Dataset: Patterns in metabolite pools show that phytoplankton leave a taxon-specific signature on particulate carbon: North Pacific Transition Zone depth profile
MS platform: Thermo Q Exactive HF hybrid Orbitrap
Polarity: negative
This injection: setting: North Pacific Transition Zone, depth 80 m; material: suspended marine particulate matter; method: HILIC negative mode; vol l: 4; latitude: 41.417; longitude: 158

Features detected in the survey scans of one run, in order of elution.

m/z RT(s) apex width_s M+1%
263.129 98 2.1e5 5 -
210.059 98 1.3e5 14 -
158.008 99 1.6e5 51 -
187.134 99 1.3e5 5 -
382.266 100 2.8e5 5 -
61.010 100 2.0e5 17 -
124.051 101 1.9e5 51 -
249.114 101 1.8e5 4 -
61.027 102 3.7e5 17 -
221.118 102 3.3e5 5 -
268.072 102 1.8e5 57 -
428.838 102 1.6e5 30 -
250.037 102 8.4e4 6 -
173.118 103 3.3e5 6 -
221.082 103 2.5e5 6 -
132.056 103 1.7e5 8 -
216.830 103 1.1e5 8 -
79.956 103 7.7e4 5 -
212.835 104 2.6e5 34 -
165.040 104 2.0e5 5 -
214.833 105 2.8e5 10 -
177.092 105 2.8e5 5 -
160.911 105 1.4e5 36 -
130.930 106 1.2e5 8 -
105.935 106 1.1e5 12 -
238.109 108 2.0e5 31 -
158.911 109 1.1e5 6 -
227.563 111 2.0e5 9 -
241.997 111 1.1e5 8 -
185.118 111 9.9e4 4 -
325.185 112 1.6e5 21 -
61.018 112 3.8e5 24 -
64.000 112 1.6e5 8 -
238.128 112 1.1e5 6 -
60.974 113 2.0e5 11 -
61.008 113 1.5e5 13 -
281.249 113 1.5e5 20 -
138.019 113 1.3e5 5 -
134.894 114 1.4e5 18 -
421.169 114 1.2e5 10 -
165.019 114 8.7e4 4 -
102.055 115 1.2e5 24 -
213.073 115 1.2e5 8 -
60.979 116 2.2e5 20 -
185.027 116 2.2e5 6 -
61.010 116 1.5e5 11 -
163.076 117 3.7e5 6 -
88.003 117 2.1e5 14 -
203.869 118 3.0e5 29 -
207.012 118 2.9e5 4 -
72.992 118 1.3e5 11 -
171.102 119 3.4e5 15 -
145.086 119 1.5e5 6 -
199.170 119 1.2e5 14 -
112.985 120 3.9e5 6 -
92.024 122 1.5e5 9 -
61.018 124 4.1e5 9 -
181.087 124 2.2e5 7 -
118.903 124 1.4e5 8 -
130.930 124 1.2e5 15 -
160.911 124 1.1e5 12 -
117.091 125 1.2e5 16 -
336.328 126 1.3e5 23 -
137.024 127 3.7e5 5 -
183.102 128 1.3e5 4 -
167.071 129 1.4e5 4 -
72.992 129 1.3e5 9 -
98.024 130 1.7e5 106 -
60.957 131 3.7e5 75 -
199.170 131 1.3e5 56 -
81.045 132 1.5e5 16 -
132.867 134 1.3e5 5 -
241.997 135 1.5e5 10 -
116.906 135 9.3e4 11 -
92.021 135 2.6e5 4 -
131.071 135 2.4e5 5 -
560.877 135 2.0e5 45 -
125.060 135 1.3e5 15 -
111.019 135 9.4e4 11 -
61.027 136 3.8e5 106 -
262.086 136 1.7e5 4 -
137.060 136 1.4e5 13 -
101.023 136 1.2e5 27 -
96.976 136 8.6e4 11 -
100.960 137 3.7e5 5 -
135.044 137 3.1e5 4 -
157.086 137 2.0e5 13 -
61.009 137 1.9e5 24 -
158.911 137 1.1e5 11 -
110.024 137 1.1e5 14 -
169.008 138 3.2e5 4 -
143.071 138 2.3e5 6 -
227.556 138 2.2e5 27 -
99.044 138 1.6e5 15 -
169.086 138 1.2e5 5 -
101.035 139 2.2e5 58 -
171.066 139 1.6e5 24 -
141.055 139 1.4e5 6 -
187.097 139 1.0e5 7 -
91.029 140 3.9e5 11 -
